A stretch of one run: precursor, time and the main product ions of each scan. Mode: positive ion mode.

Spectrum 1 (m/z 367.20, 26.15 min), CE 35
{349.99, 3}|{348.89, 14}|{324.13, 100}|{306.13, 4}|{296.21, 3}|{270.15, 3}|{266.14, 2}

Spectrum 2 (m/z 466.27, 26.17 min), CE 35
{456.96, 7}|{450.09, 4}|{449.13, 11}|{448.01, 43}|{438.25, 20}|{433.94, 7}|{422.01, 4}|{395.15, 100}|{378.20, 4}|{377.18, 6}|{369.25, 14}|{367.26, 14}|{359.18, 4}|{324.20, 24}|{306.23, 5}|{298.13, 20}|{227.06, 4}|{195.17, 17}

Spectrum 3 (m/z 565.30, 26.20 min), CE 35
{555.80, 11}|{547.36, 87}|{546.45, 19}|{537.29, 100}|{532.86, 8}|{528.54, 9}|{520.48, 15}|{519.31, 8}|{494.21, 33}|{476.31, 13}|{468.26, 6}|{466.29, 31}|{451.05, 8}|{450.30, 8}|{395.19, 55}|{324.12, 30}|{212.09, 8}|{195.10, 10}

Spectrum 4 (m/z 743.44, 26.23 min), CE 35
{726.41, 18}|{725.41, 100}|{713.56, 8}|{708.46, 5}|{707.22, 10}|{699.44, 47}|{681.52, 5}|{664.39, 5}|{628.81, 5}|{472.34, 6}|{454.22, 10}|{436.11, 18}|{341.24, 4}|{337.01, 15}|{320.09, 15}|{272.12, 12}|{255.18, 20}|{254.03, 5}

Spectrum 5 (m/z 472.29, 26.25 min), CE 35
{462.69, 3}|{455.08, 16}|{454.17, 31}|{453.57, 6}|{442.22, 18}|{439.93, 7}|{437.20, 5}|{436.18, 6}|{426.19, 7}|{393.46, 4}|{379.00, 3}|{280.16, 6}|{272.14, 38}|{255.04, 100}|{212.15, 14}|{175.07, 15}|{158.04, 7}|{140.14, 6}

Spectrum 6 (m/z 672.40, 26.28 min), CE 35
{662.95, 9}|{655.35, 21}|{654.45, 49}|{653.79, 24}|{653.10, 6}|{652.07, 8}|{642.59, 7}|{637.32, 8}|{636.01, 10}|{628.41, 100}|{625.98, 7}|{623.52, 6}|{593.30, 6}|{558.02, 13}|{543.41, 6}|{472.34, 6}|{272.04, 10}|{255.26, 29}

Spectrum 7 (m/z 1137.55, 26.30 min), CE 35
{1119.63, 18}|{1118.65, 4}|{1009.72, 29}|{1009.07, 6}|{991.60, 3}|{875.59, 100}|{857.60, 8}|{804.58, 5}|{747.37, 44}|{729.56, 3}|{707.41, 3}|{676.35, 3}

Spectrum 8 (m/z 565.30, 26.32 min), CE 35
{548.17, 10}|{547.14, 99}|{546.19, 11}|{544.98, 7}|{537.39, 100}|{534.02, 8}|{529.03, 13}|{520.40, 9}|{494.34, 23}|{476.19, 12}|{468.27, 11}|{466.21, 25}|{450.34, 8}|{448.10, 7}|{395.14, 52}|{324.21, 33}|{212.16, 11}|{195.14, 10}

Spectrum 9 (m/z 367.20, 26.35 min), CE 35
{350.01, 3}|{349.05, 14}|{348.39, 3}|{324.13, 100}|{306.16, 4}|{296.16, 3}|{270.09, 3}

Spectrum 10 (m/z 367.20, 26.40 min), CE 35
{349.93, 4}|{348.96, 16}|{348.24, 2}|{338.93, 2}|{324.13, 100}|{306.16, 4}|{296.22, 3}|{270.14, 3}

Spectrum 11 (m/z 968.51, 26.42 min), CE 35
{951.55, 21}|{950.56, 34}|{949.56, 13}|{931.99, 13}|{853.55, 100}|{822.47, 13}|{782.51, 81}|{764.49, 15}|{751.52, 11}|{707.56, 12}|{705.13, 8}|{685.40, 9}|{680.35, 14}|{636.39, 20}|{634.29, 21}|{565.51, 14}|{563.34, 8}|{494.30, 16}

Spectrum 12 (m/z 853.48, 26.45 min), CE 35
{835.49, 71}|{834.60, 48}|{816.76, 19}|{792.47, 29}|{782.60, 13}|{738.89, 23}|{707.47, 100}|{685.37, 21}|{679.42, 13}|{636.38, 60}|{608.40, 19}|{565.42, 57}|{537.37, 20}|{494.31, 22}|{466.15, 13}|{459.37, 16}|{395.15, 19}|{324.17, 17}

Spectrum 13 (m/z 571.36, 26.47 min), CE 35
{562.53, 22}|{561.81, 45}|{554.45, 22}|{553.54, 100}|{552.82, 59}|{552.05, 10}|{551.01, 12}|{541.32, 14}|{539.89, 8}|{538.90, 14}|{535.04, 13}|{526.47, 8}|{525.28, 8}|{478.04, 16}|{457.95, 20}|{456.83, 12}|{272.25, 18}|{255.06, 48}

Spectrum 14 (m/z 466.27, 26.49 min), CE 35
{450.04, 5}|{449.11, 11}|{448.04, 57}|{447.17, 8}|{446.07, 6}|{438.20, 19}|{433.95, 10}|{429.94, 9}|{422.06, 8}|{395.17, 100}|{377.10, 8}|{371.99, 6}|{369.19, 13}|{367.21, 20}|{324.15, 22}|{298.15, 18}|{227.21, 6}|{195.13, 12}

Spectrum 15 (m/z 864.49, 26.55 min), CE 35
{847.61, 7}|{846.56, 100}|{845.83, 17}|{834.45, 6}|{828.66, 5}|{827.96, 4}|{820.49, 33}|{819.89, 3}|{805.54, 3}|{804.55, 47}|{803.71, 7}|{802.50, 10}|{786.47, 3}|{749.90, 6}|{708.44, 71}|{690.40, 6}|{664.38, 4}|{410.18, 5}

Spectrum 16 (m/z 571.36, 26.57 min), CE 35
{561.98, 28}|{561.22, 5}|{554.57, 15}|{553.30, 100}|{552.20, 5}|{550.99, 8}|{541.36, 11}|{540.26, 5}|{539.12, 8}|{536.07, 5}|{535.09, 12}|{477.86, 8}|{458.03, 7}|{456.92, 13}|{454.18, 5}|{368.26, 5}|{272.18, 9}|{255.27, 27}

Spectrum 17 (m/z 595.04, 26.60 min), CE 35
{586.07, 16}|{585.29, 8}|{578.08, 21}|{576.95, 100}|{562.97, 7}|{558.96, 14}|{548.77, 7}|{513.26, 7}|{501.05, 6}|{480.82, 15}|{475.02, 32}|{472.05, 9}|{458.97, 6}|{418.11, 66}|{386.07, 13}|{352.15, 20}|{266.06, 37}|{232.00, 6}

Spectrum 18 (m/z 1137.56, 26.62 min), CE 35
{1119.73, 15}|{1118.85, 3}|{1009.59, 36}|{991.57, 2}|{875.48, 100}|{857.50, 5}|{804.39, 3}|{747.51, 48}|{729.44, 2}|{707.43, 3}|{679.39, 3}

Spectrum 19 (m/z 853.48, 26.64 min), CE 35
{835.60, 87}|{834.72, 53}|{833.92, 21}|{817.00, 30}|{806.60, 12}|{792.39, 34}|{738.76, 40}|{707.48, 100}|{685.35, 31}|{679.33, 16}|{636.34, 66}|{608.31, 11}|{565.30, 65}|{537.46, 14}|{494.37, 20}|{466.27, 13}|{395.34, 20}|{324.23, 22}

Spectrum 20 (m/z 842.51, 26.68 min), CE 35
{825.58, 17}|{824.58, 100}|{812.48, 19}|{807.42, 5}|{806.41, 7}|{800.47, 6}|{798.54, 68}|{780.49, 9}|{727.94, 6}|{571.41, 11}|{553.38, 17}|{535.24, 24}|{472.26, 11}|{454.30, 15}|{436.12, 38}|{353.09, 7}|{272.30, 11}|{255.17, 12}

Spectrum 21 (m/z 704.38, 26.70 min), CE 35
{687.30, 16}|{686.39, 92}|{685.71, 44}|{683.88, 13}|{668.37, 45}|{667.69, 12}|{589.80, 27}|{558.06, 10}|{502.31, 9}|{429.05, 72}|{389.23, 29}|{316.06, 100}|{315.46, 14}|{298.00, 39}|{287.97, 12}|{276.18, 30}|{258.09, 26}|{240.23, 11}

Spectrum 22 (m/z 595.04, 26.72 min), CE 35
{578.20, 38}|{577.45, 34}|{576.71, 95}|{574.72, 23}|{563.10, 13}|{558.99, 34}|{513.08, 14}|{501.07, 14}|{481.07, 16}|{480.46, 11}|{475.06, 44}|{472.00, 15}|{418.03, 100}|{386.04, 13}|{352.11, 35}|{265.96, 67}|{265.16, 14}|{232.03, 15}

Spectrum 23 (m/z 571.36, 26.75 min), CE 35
{562.88, 8}|{561.88, 37}|{554.17, 40}|{553.19, 100}|{552.49, 29}|{550.91, 11}|{541.34, 19}|{539.00, 11}|{536.06, 11}|{534.97, 19}|{527.88, 7}|{477.92, 15}|{476.93, 8}|{458.07, 13}|{457.04, 14}|{368.19, 9}|{272.20, 13}|{255.26, 32}

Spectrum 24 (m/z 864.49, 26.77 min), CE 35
{847.51, 10}|{846.60, 100}|{845.86, 22}|{843.95, 6}|{834.44, 6}|{828.55, 8}|{827.81, 4}|{820.62, 26}|{820.01, 5}|{816.54, 3}|{804.39, 54}|{802.50, 8}|{750.83, 3}|{749.82, 7}|{708.43, 67}|{690.56, 3}|{664.60, 4}|{410.29, 5}

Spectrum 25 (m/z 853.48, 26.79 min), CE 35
{835.54, 100}|{834.65, 56}|{833.50, 13}|{816.93, 29}|{806.71, 15}|{793.37, 15}|{792.30, 26}|{782.49, 14}|{762.51, 12}|{738.89, 34}|{707.31, 75}|{685.46, 26}|{679.32, 12}|{636.48, 63}|{608.31, 16}|{565.33, 35}|{537.47, 16}|{494.32, 14}

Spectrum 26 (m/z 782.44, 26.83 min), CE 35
{764.51, 100}|{763.76, 29}|{762.16, 9}|{746.29, 8}|{745.59, 7}|{685.41, 13}|{667.94, 9}|{654.40, 97}|{636.31, 82}|{608.48, 25}|{588.35, 9}|{565.36, 61}|{537.44, 21}|{494.25, 69}|{466.24, 36}|{459.41, 12}|{395.19, 31}|{324.21, 21}

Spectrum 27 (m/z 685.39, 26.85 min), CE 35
{667.25, 100}|{649.49, 20}|{648.88, 15}|{570.75, 20}|{557.24, 24}|{539.27, 90}|{521.34, 21}|{511.30, 22}|{494.12, 15}|{468.24, 43}|{459.42, 53}|{450.22, 17}|{440.31, 68}|{397.18, 28}|{369.19, 30}|{298.09, 53}|{289.16, 20}|{227.15, 17}

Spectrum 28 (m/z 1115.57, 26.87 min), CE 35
{1097.65, 11}|{1096.89, 4}|{969.61, 10}|{898.27, 9}|{853.56, 100}|{852.93, 22}|{827.52, 6}|{809.51, 5}|{782.48, 31}|{781.26, 4}|{764.48, 6}|{710.24, 9}|{707.42, 16}|{636.42, 10}|{565.23, 9}|{494.30, 9}|{466.26, 5}|{395.15, 5}

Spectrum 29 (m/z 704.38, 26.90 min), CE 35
{687.18, 14}|{686.15, 100}|{685.05, 8}|{683.86, 11}|{672.11, 7}|{668.53, 30}|{667.86, 15}|{665.85, 6}|{657.87, 9}|{590.03, 23}|{568.12, 7}|{429.01, 59}|{389.20, 30}|{316.07, 68}|{315.39, 7}|{298.10, 27}|{276.18, 15}|{258.21, 18}

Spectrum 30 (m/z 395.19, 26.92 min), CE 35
{378.05, 12}|{376.98, 67}|{376.21, 12}|{367.14, 95}|{364.12, 7}|{363.39, 7}|{358.98, 7}|{350.95, 7}|{326.10, 7}|{324.23, 25}|{306.20, 6}|{298.13, 41}|{280.19, 5}|{278.17, 6}|{227.15, 5}|{201.14, 9}|{195.10, 100}|{193.18, 8}

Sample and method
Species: Homo sapiens
MS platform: Thermo LTQ XL
Run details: fraction: gel slice 10; treatment: exercise on treadmill; material: sweat; method: gel loaded with 175ug_Peptide; chromatography: Reversed phase; Easy-Spray PepMap 50µm x 150µm, 100Å, 2µm
Title: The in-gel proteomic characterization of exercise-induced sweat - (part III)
